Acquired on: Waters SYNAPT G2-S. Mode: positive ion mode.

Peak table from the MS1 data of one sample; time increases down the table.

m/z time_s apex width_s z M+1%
280.112 599 3.9e2 2 - -
367.223 599 3.9e2 10 - -
278.711 599 3.9e2 3 - -
908.222 599 3.9e2 5 - -
132.014 599 3.7e2 1 - -
906.217 599 6.7e2 9 - -
173.058 599 3.7e2 2 - -
255.128 600 8.1e2 2 - -
833.192 600 4.1e2 1 - -
233.238 600 4.1e2 2 - -
104.999 600 7.4e2 2 - -
313.027 600 5.1e2 2 - -
300.229 600 4.8e2 11 - -
908.210 600 4.4e2 2 - -
947.241 601 3.7e2 5 - -
228.096 602 4.4e2 3 - -
687.169 602 4.0e2 2 - -
834.200 603 6.9e2 1 - -
761.188 603 4.7e2 9 - -
217.044 603 3.8e2 1 - -
238.019 603 3.7e2 4 - -
536.143 603 3.6e2 4 - -
832.202 603 8.0e2 9 - -
610.156 603 6.6e2 5 - -
427.290 603 3.7e2 5 - -
298.171 604 4.9e2 1 - -
760.176 604 4.1e2 3 - -
251.065 604 4.1e2 1 - -
409.053 604 3.6e2 2 - -
337.080 604 4.9e2 5 - -
147.044 606 4.5e2 7 - -
219.007 606 3.7e2 4 - -
908.216 607 5.2e2 2 - -
163.038 607 4.5e2 6 - -
132.014 607 4.5e2 2 - -
250.071 607 5.6e2 4 - -
265.041 607 5.2e2 4 - -
136.009 607 4.1e2 3 - -
833.203 607 7.1e2 7 - -
334.326 607 4.8e2 4 - -
81.070 607 4.4e2 4 - -
367.221 608 3.8e2 6 - -
455.101 608 6.9e2 8 1 27
686.173 608 5.5e2 2 - -
278.709 608 3.9e2 9 - -
427.292 608 5.7e2 1 1 25
300.228 608 4.4e2 3 - -
219.080 608 4.2e2 6 - -
367.225 608 4.3e2 3 - -
463.085 611 3.9e2 2 - -
281.143 611 7.1e2 7 - -
515.516 611 3.8e2 8 - -
269.107 612 5.8e2 12 - -
322.168 612 3.8e2 5 - -
429.104 612 3.7e2 3 - -
136.007 612 4.3e2 3 - -
255.129 613 8.5e2 10 - -
103.020 613 7.9e2 17 - -
298.169 613 7.6e2 24 1 20
124.022 613 5.3e2 10 - -
458.453 613 7.2e2 9 - -
981.234 613 4.6e2 2 1 75
163.040 614 3.7e2 2 - -
104.998 614 7.8e2 8 - -
873.224 614 4.0e2 3 - -
311.036 615 8.2e2 8 - -
250.067 615 4.4e2 4 - -
337.085 617 6.9e2 11 - -
391.041 617 7.1e2 2 - -
250.070 617 6.1e2 7 - -
561.039 618 3.6e2 2 - -
257.191 618 4.8e2 2 - -
253.023 618 4.0e2 3 - -
269.106 619 5.0e2 3 - -
262.054 619 4.5e2 7 - -
343.271 619 4.3e2 9 - -
686.171 619 7.0e2 4 - -
835.200 619 4.3e2 6 - -
322.167 619 4.3e2 1 - -
305.295 619 3.6e2 2 - -
685.166 620 7.0e2 2 - -
217.043 620 5.0e2 1 - -
486.486 620 4.9e2 1 - -
429.062 620 4.0e2 2 - -
338.161 620 3.9e2 2 - -
190.198 620 3.6e2 3 - -
451.057 620 4.8e2 4 - -
255.130 620 5.4e2 2 - -
906.222 620 5.0e2 4 - -
265.045 620 3.7e2 1 - -
233.238 620 4.9e2 5 - -
873.227 620 4.0e2 3 - -
447.114 620 3.7e2 4 - -
427.289 620 6.7e2 4 - -
348.984 620 4.2e2 4 - -
252.019 620 4.2e2 2 - -
324.185 621 6.7e2 2 - -
176.069 621 5.4e2 2 - -
278.711 621 5.1e2 2 - -
132.014 621 3.8e2 5 - -
